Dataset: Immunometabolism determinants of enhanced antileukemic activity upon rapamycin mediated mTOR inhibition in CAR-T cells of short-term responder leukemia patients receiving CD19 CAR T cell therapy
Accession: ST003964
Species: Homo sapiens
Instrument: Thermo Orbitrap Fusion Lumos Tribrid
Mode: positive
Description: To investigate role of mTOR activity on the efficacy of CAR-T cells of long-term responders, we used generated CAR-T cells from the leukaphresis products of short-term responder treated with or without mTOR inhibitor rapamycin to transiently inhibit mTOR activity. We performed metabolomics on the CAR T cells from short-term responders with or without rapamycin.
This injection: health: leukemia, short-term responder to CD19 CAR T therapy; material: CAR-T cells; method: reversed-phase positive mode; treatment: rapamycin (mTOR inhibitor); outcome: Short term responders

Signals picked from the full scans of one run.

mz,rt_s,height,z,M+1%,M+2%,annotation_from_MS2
299.0619,3,4.0e6,1,20,13,
162.9981,3,2.3e6,-,-,-,
113.9637,4,2.2e7,1,2,8,
182.9852,4,1.1e7,1,5,33,
186.9563,4,1.1e7,1,4,-,
159.9691,4,6.6e6,1,3,16,
128.9508,4,5.6e6,-,-,-,
139.9634,4,2.7e6,-,-,-,
130.9664,4,2.7e6,1,3,-,
114.9714,4,2.3e6,-,-,-,
236.9388,4,2.1e6,-,-,-,
268.2456,5,3.1e6,1,18,-,
139.9822,6,4.7e6,1,3,-,
128.9508,9,2.5e6,-,-,-,
158.9613,20,1.1e7,-,-,-,
141.9586,42,6.5e6,-,-,-,
158.9613,44,9.4e6,-,-,-,
141.9586,48,7.0e6,-,-,-,
371.1011,52,2.7e7,1,31,-,
112.0062,52,2.0e6,1,7,-,
113.9637,53,2.0e6,-,-,-,
128.0193,54,3.8e7,1,3,15,
110.0087,54,2.7e7,1,3,15,
151.0353,54,1.4e7,1,3,15,
129.0200,54,5.1e6,1,9,5,
111.0095,54,3.5e6,1,6,4,
156.0142,54,2.5e6,1,14,13,
105.0033,55,6.0e6,1,2,17,
373.0984,55,4.9e6,1,21,-,
132.9982,55,4.2e6,1,2,14,
223.0638,55,3.0e6,-,-,-,
355.0699,56,5.8e6,-,-,-,
125.9863,56,3.8e6,1,4,-,
272.9444,59,2.4e6,1,15,13,
804.8447,60,4.2e6,1,13,-,
600.8827,61,5.8e6,-,-,-,
736.8574,61,5.1e6,1,10,-,
872.8319,61,3.4e6,1,16,-,
1110.7870,61,2.5e6,-,-,-,
1008.8052,61,2.4e6,1,24,-,
745.3463,61,2.1e6,2,70,-,
1042.7997,61,4.8e6,1,22,-,
1016.7933,61,4.0e6,1,23,-,
940.8186,61,3.3e6,1,15,-,
1084.7804,61,2.7e6,1,38,-,
1152.7670,61,2.0e6,1,31,-,
702.8636,62,3.9e7,1,13,5,
634.8762,62,3.5e7,1,10,3,
770.8508,62,3.1e7,1,13,5,
838.8379,62,3.0e7,1,14,5,
906.8252,62,1.6e7,1,15,5,
710.8506,62,9.8e6,1,15,-,
974.8125,62,8.6e6,1,16,-,
744.8447,62,8.4e6,1,18,-,
778.8380,62,7.6e6,1,20,-,
812.8316,62,6.8e6,1,22,-,
880.8191,62,6.6e6,1,16,-,
668.8700,62,5.3e6,-,-,-,
846.8250,62,5.3e6,1,26,-,
914.8125,62,5.1e6,1,22,-,
948.8062,62,5.0e6,1,23,-,
393.0833,62,4.4e6,1,34,24,
956.7926,62,4.2e6,1,40,-,
982.7995,62,4.0e6,1,33,-,
711.3524,62,2.6e6,2,56,-,
643.3651,62,2.3e6,2,65,-,
1118.7734,62,2.2e6,-,-,-,
779.3399,62,2.0e6,2,77,-,
1076.7914,62,2.0e6,-,-,-,
847.3267,62,1.9e6,2,73,-,
226.9517,63,1.7e8,1,4,1,
430.9138,63,5.6e7,1,7,3,
362.9264,63,4.5e7,1,6,2,
566.8886,63,3.5e7,1,9,3,
498.9013,63,3.4e7,1,8,4,
158.9640,63,2.9e7,-,-,-,
786.8248,63,2.6e7,1,18,10,
294.9392,63,1.8e7,1,5,-,
922.7991,63,1.4e7,1,21,10,
990.7864,63,1.0e7,1,25,10,
676.8570,63,9.6e6,1,18,-,
642.8632,63,9.5e6,1,16,-,
684.8438,63,8.5e6,1,22,-,
608.8699,63,8.3e6,1,15,-,
752.8311,63,8.0e6,1,30,-,
175.1190,63,7.4e6,1,7,-,
820.8186,63,6.9e6,1,26,-,
888.8058,63,6.0e6,1,28,-,
1058.7734,63,5.5e6,1,26,-,
760.8186,63,5.4e6,1,43,-,
574.8758,63,5.2e6,1,19,-,
1024.7795,63,4.2e6,1,34,-,
1126.7606,63,4.1e6,1,28,-,
1050.7866,63,3.5e6,1,28,-,
964.7803,63,3.5e6,1,47,-,
1160.7519,63,2.8e6,1,31,-,
1092.7655,63,2.8e6,1,44,-,
1194.7467,63,2.6e6,1,34,-,
1134.7475,63,2.3e6,1,48,-,
219.0830,63,2.2e6,-,-,-,
787.3267,63,2.2e6,-,-,-,
1100.7544,63,2.2e6,1,42,-,
813.3333,63,2.2e6,2,68,-,
677.3586,63,2.0e6,2,85,-,
719.3393,63,2.0e6,-,-,-,
855.3139,63,2.0e6,-,-,-,
685.3454,63,2.0e6,2,96,-,
923.3010,63,2.0e6,2,153,-,
242.9255,63,6.9e7,1,4,6,
446.8878,63,3.6e7,1,6,7,
378.9003,63,2.9e7,1,5,6,
718.8375,63,2.8e7,1,16,9,
650.8502,63,2.5e7,1,14,9,
582.8628,63,2.3e7,1,12,8,
514.8751,63,2.1e7,1,7,8,
854.8119,63,2.1e7,1,18,9,
310.9131,63,1.5e7,-,-,-,
802.7985,63,1.1e7,1,23,15,
462.8618,63,1.1e7,1,6,13,
734.8115,63,1.1e7,1,20,13,
870.7860,63,9.5e6,1,23,15,
666.8243,63,9.5e6,1,17,17,
394.8742,63,9.0e6,-,-,-,
598.8368,63,7.0e6,1,13,15,
530.8492,63,6.8e6,-,-,-,
174.9381,63,6.7e6,-,-,-,
726.8246,63,6.6e6,1,28,-,
938.7730,63,6.5e6,1,25,15,
692.8310,63,6.2e6,1,41,-,
616.8565,63,6.2e6,1,27,-,
794.8118,63,5.1e6,1,35,-,
1006.7603,63,4.9e6,1,34,-,
658.8373,63,4.7e6,1,30,-,
624.8438,63,4.5e6,1,35,-,
828.8058,63,4.5e6,1,29,-,
862.7990,63,4.3e6,1,48,-,
930.7861,63,4.2e6,1,40,-,
896.7928,63,4.2e6,1,45,-,
700.8178,63,3.5e6,1,42,-,
1074.7472,63,3.4e6,1,34,-,
972.7665,63,3.2e6,1,33,-,
998.7735,63,3.1e6,1,48,-,
1032.7671,63,3.0e6,1,49,-,
768.8052,63,3.0e6,1,45,-,
1142.7346,63,3.0e6,1,32,-,
836.7918,63,2.9e6,1,41,-,
590.8499,63,2.9e6,1,23,-,
904.7794,63,2.5e6,1,40,-,
818.7728,63,2.5e6,-,-,-,
1066.7609,63,2.4e6,1,46,-,
1040.7530,63,2.2e6,1,58,-,
753.3331,63,1.9e6,2,124,-,
106.9505,63,1.9e6,-,-,-,
258.8994,64,1.3e7,-,-,-,
326.8869,64,4.6e6,-,-,-,
122.9245,64,3.7e6,-,-,-,
886.7598,64,3.3e6,-,-,-,
750.7852,64,2.4e6,-,-,-,
190.9120,64,2.3e6,-,-,-,
260.8976,64,2.2e6,-,-,-,
682.7981,64,2.0e6,-,-,-,
912.7671,64,1.9e6,-,-,-,
894.9562,64,2.7e6,-,-,-,
351.0573,65,1.7e7,-,-,-,
419.0449,65,1.4e7,-,-,-,
487.0322,65,9.1e6,1,12,-,
623.0071,65,9.0e6,-,-,-,
555.0196,65,7.6e6,-,-,-,
690.9943,65,5.9e6,-,-,-,
367.0312,65,5.5e6,-,-,-,
104.1069,65,5.3e6,-,-,-,
435.0188,65,5.1e6,-,-,-,
638.9811,65,5.0e6,-,-,-,
570.9935,65,3.6e6,-,-,-,
503.0062,65,3.4e6,-,-,-,
283.0699,66,5.7e7,1,8,4,
299.0441,66,2.7e7,1,9,8,
611.1378,66,5.9e6,-,-,-,
679.1251,66,4.2e6,-,-,-,
315.0180,66,3.3e6,-,-,-,
261.0880,66,1.5e8,1,8,4,C8H18N2O4S [M+Na]+
277.0619,66,3.6e7,1,7,8,
499.1866,66,2.3e7,1,19,8,
543.1505,66,1.2e7,-,-,-,
521.1685,66,1.1e7,1,15,-,
104.1069,66,7.7e6,-,-,-,
559.1245,66,5.6e6,-,-,-,
803.2307,66,4.7e6,-,-,-,
737.2853,66,3.0e6,1,27,-,
219.0266,66,2.4e6,-,-,-,
239.1064,67,5.1e8,1,8,4,
477.2046,67,3.5e7,1,18,8,C16H37N4O8S2+
203.0526,67,3.2e7,1,7,-,
155.0427,67,3.8e6,-,-,-,
371.1593,67,3.1e6,-,-,-,
624.2009,67,2.1e6,-,-,-,
408.0846,67,1.9e6,-,-,-,
133.0607,68,1.2e7,1,5,-,
114.0661,68,9.5e6,1,5,-,
385.1750,68,8.8e6,1,16,-,
136.0481,68,6.3e6,-,-,-,
169.0583,68,5.8e6,1,6,-,
106.0498,68,2.7e6,-,-,-,
120.0654,68,2.3e6,-,-,-,
364.1207,68,2.0e6,-,-,-,
147.0765,68,5.1e7,1,6,1,C5H10N2O3 [M+H]+
148.0040,68,1.3e7,1,3,6,
132.0654,68,9.3e6,-,-,-,
162.1124,68,9.0e6,1,8,-,C7H16NO3+
386.1590,68,5.8e6,1,11,-,
149.0637,68,5.5e6,-,-,-,
511.1167,68,2.1e6,-,-,-,
126.0219,69,2.3e7,1,2,4,C2H7NO3S [M+H]+
134.0447,69,9.0e6,-,-,-,Aspartic acid; C4H7NO4 [M+H]+
422.1721,69,2.1e6,1,17,-,
130.0499,70,6.5e7,1,5,1,C5H8NO3+
184.0734,70,6.4e7,1,6,1,Phosphocholine; C5H14NO4P [M+H]+
132.0655,70,1.6e7,1,6,4,
206.0552,70,8.2e6,1,6,-,
216.0632,70,4.9e6,1,6,-,
120.0655,70,4.4e6,-,-,-,
148.0604,70,1.8e8,1,6,1,glutamic acid; C5H9NO4 [M+H]+
170.0423,70,4.3e6,1,6,-,
102.0549,70,4.1e6,1,5,-,
258.1101,71,1.4e8,1,9,1,C8H21NO6P+
280.0920,71,3.9e7,1,8,1,C8H20NO6P [M+Na]+
296.0661,71,8.2e6,1,8,6,
537.1946,71,6.5e6,-,-,-,C16H40N2NaO12P2+
270.0642,71,6.1e6,1,8,5,
255.1010,71,4.7e6,1,10,5,
288.0749,71,3.5e6,1,9,-,C8H18NO8S+
310.0568,71,3.2e6,1,8,-,
441.1762,71,2.0e6,-,-,-,
435.1278,71,2.0e6,1,15,-,
141.9586,71,2.9e6,-,-,-,
205.0682,71,2.2e6,-,-,-,
139.9821,71,1.9e6,-,-,-,
309.1294,72,2.9e6,1,15,-,
118.0862,73,1.4e7,1,6,-,
132.0767,73,1.1e7,1,5,-,
120.9661,73,3.6e6,-,-,-,
142.9481,73,3.6e6,-,-,-,
445.8262,73,2.0e6,1,40,-,
196.9611,74,9.7e6,-,-,-,
146.1176,75,2.0e6,1,6,-,C7H16NO2+
116.0706,77,2.7e7,1,0,-,C5H10NO2+
242.1152,80,5.6e6,1,8,-,C8H21NO5P+
324.0591,80,3.4e6,1,9,-,
365.1053,81,3.1e6,1,15,3,
223.0638,88,3.9e6,-,-,-,
278.1234,89,2.4e6,1,13,-,C11H20NO7+
135.9453,89,1.9e6,-,-,-,
141.9586,90,4.3e6,-,-,-,
139.9822,90,2.7e6,-,-,-,
158.9613,90,5.4e6,-,-,-,
126.1364,94,4.8e8,1,6,1,
125.1306,94,9.0e6,-,-,-,
139.0501,94,8.3e6,1,7,-,
148.1184,94,3.4e6,1,7,-,
118.0862,95,3.7e6,1,6,-,
127.1395,96,1.7e7,1,17,-,
162.0761,97,5.0e6,1,7,-,Glutamic acid gamma methyl ester; C6H11NO4 [M+H]+
127.1398,98,3.2e6,-,-,-,
348.0704,99,2.6e8,1,11,2,C10H15N5O7P+
325.0432,99,6.7e6,1,9,3,
695.1330,99,5.2e6,1,25,8,C20H29N10O14P2+
370.0522,99,4.9e6,1,12,-,
136.0617,99,5.7e6,1,6,-,
135.9453,99,2.0e6,-,-,-,
192.1594,100,1.0e7,1,9,-,Triisopropanolamine; C9H21NO3 [M+H]+
288.1894,101,4.7e7,1,11,2,
204.1230,101,1.8e7,1,10,1,C9H18NO4+
308.0912,102,6.6e7,1,11,4,
270.1787,102,2.6e7,1,13,2,
150.0583,102,7.3e6,1,7,18,Methionine; C5H11NO2S [M+H]+
332.5618,102,2.3e6,2,26,-,
133.0317,102,2.0e6,-,-,-,
123.0553,102,1.0e7,1,7,-,Nicotinamide; C6H6N2O [M+H]+
137.0458,102,7.5e6,1,7,-,
102.1277,102,2.1e6,1,6,-,
364.0652,103,1.1e7,1,11,2,
141.9586,103,5.0e6,-,-,-,
113.9636,103,2.3e6,-,-,-,
268.2455,104,2.7e6,1,19,5,
121.0396,104,2.8e6,1,7,-,
139.0502,105,3.4e6,1,8,-,C6H7N2O2+
121.0396,106,3.1e6,1,6,-,
295.9765,107,3.8e6,1,6,-,
197.0594,107,3.5e6,1,7,-,
202.1801,107,3.0e6,1,12,-,4-Hydroxy-1-(2-hydroxyethyl)-2;2;6;6-tetramethylpiperidine; C11H23NO2 [M+H]+
219.0414,108,3.7e7,1,6,2,
446.0228,108,9.3e6,1,42,6,
179.0489,108,3.5e6,1,6,-,
415.0935,108,3.2e6,1,14,4,
141.0151,108,3.0e6,1,7,-,
402.0330,108,2.9e6,1,15,4,
131.0308,108,2.9e6,-,-,-,
437.0280,108,2.5e6,1,19,8,
292.0054,108,2.3e6,1,9,15,
214.0859,108,2.3e7,1,7,2,
132.0370,108,3.2e6,-,-,-,
216.0329,108,2.1e6,2,15,-,
247.0076,109,2.2e6,1,8,-,
113.9637,114,2.1e6,-,-,-,
130.0499,120,2.5e7,1,6,1,
182.0813,121,1.2e7,1,15,1,Tyrosine; C9H11NO3 [M+H]+
158.9613,121,5.7e6,-,-,-,
136.0757,121,2.5e6,1,17,-,C8H10NO+
165.0546,121,2.4e6,1,19,-,
113.9637,122,2.1e6,-,-,-,
113.9637,124,2.3e6,-,-,-,
308.0821,125,2.4e6,2,32,-,
307.0835,126,3.0e7,2,25,-,
613.1590,126,3.1e6,1,25,10,
420.0738,133,5.0e6,1,17,4,
307.0381,133,4.2e6,1,12,7,
316.0327,133,3.3e6,1,8,-,
299.0302,133,3.1e6,1,11,12,
405.1092,133,1.9e6,1,14,3,
283.0576,134,4.5e6,1,10,2,
113.9637,135,2.1e6,-,-,-,
181.0262,136,1.9e6,-,-,-,
343.1470,138,3.9e6,1,15,4,
158.9613,139,6.6e6,-,-,-,
113.9637,139,2.4e6,-,-,-,
132.1019,144,1.6e7,1,7,-,
158.9613,144,7.0e6,-,-,-,
158.9613,147,7.4e6,-,-,-,
141.9586,147,4.9e6,-,-,-,
139.9822,148,5.3e6,-,-,-,
158.9613,154,7.2e6,-,-,-,
268.1041,154,2.7e6,1,11,-,
132.1019,157,1.8e7,1,7,-,C6H14NO2+
113.9637,159,2.2e6,-,-,-,
158.9613,162,7.2e6,-,-,-,
113.9637,166,2.2e6,1,3,-,
139.9822,168,5.5e6,-,-,-,
158.9613,169,7.3e6,-,-,-,
141.9586,170,4.9e6,-,-,-,
139.9822,171,5.2e6,-,-,-,
186.9563,173,2.7e6,-,-,-,
218.1388,174,2.7e6,1,10,-,
141.9586,178,4.9e6,-,-,-,
139.9822,181,5.2e6,-,-,-,
113.9637,181,2.1e6,-,-,-,
113.9637,183,2.1e6,-,-,-,
137.0458,187,4.1e6,1,6,-,
158.9613,189,7.1e6,1,4,-,
139.9822,189,5.2e6,-,-,-,
141.9586,189,5.2e6,1,3,-,
113.9637,189,2.2e6,-,-,-,
158.9613,200,6.9e6,-,-,-,
139.9822,200,5.3e6,-,-,-,
158.9613,207,7.4e6,-,-,-,
113.9637,207,2.1e6,1,3,-,
113.9637,218,2.1e6,-,-,-,
141.9586,225,5.1e6,-,-,-,
158.9613,226,6.6e6,-,-,-,
113.9639,231,1.9e6,-,-,-,
113.9637,240,2.0e6,-,-,-,
116.9662,245,1.9e6,-,-,-,
116.9662,254,2.0e6,-,-,-,
158.9613,259,6.2e6,-,-,-,
116.9662,266,2.3e6,-,-,-,
158.9613,281,5.0e6,-,-,-,
141.9586,281,4.2e6,-,-,-,
163.9403,285,2.0e6,-,-,-,
158.9613,294,4.9e6,-,-,-,
116.9662,294,2.7e6,-,-,-,
158.9613,303,4.8e6,-,-,-,
141.9586,305,3.9e6,-,-,-,
116.9662,307,2.5e6,-,-,-,
135.9454,309,2.5e6,-,-,-,
141.9586,311,3.4e6,-,-,-,
116.9662,312,2.5e6,-,-,-,
167.0811,313,5.0e6,-,-,-,
167.0897,315,8.3e8,1,9,-,
166.0868,315,1.6e7,-,-,-,
189.0716,315,1.2e7,1,9,-,
104.0576,315,8.7e6,1,7,-,
150.0631,315,7.1e6,1,9,-,
333.1719,315,2.2e6,1,17,-,
108.0525,315,1.9e6,-,-,-,
121.0841,315,3.5e8,1,7,-,
132.0525,315,9.5e6,1,9,-,
168.0862,315,2.9e6,-,-,-,
120.0809,316,7.0e6,-,-,-,
139.9822,325,3.9e6,-,-,-,
141.9586,325,3.8e6,1,4,-,
158.9613,328,4.7e6,-,-,-,
163.9403,335,2.2e6,-,-,-,
139.9822,343,4.0e6,-,-,-,
163.9403,361,2.3e6,-,-,-,
116.9662,361,3.0e6,-,-,-,
141.9586,363,3.6e6,-,-,-,
158.9613,365,4.3e6,-,-,-,
158.9613,374,4.2e6,-,-,-,
158.9613,377,4.5e6,-,-,-,
139.9822,377,3.5e6,-,-,-,
141.9586,378,3.4e6,1,5,-,
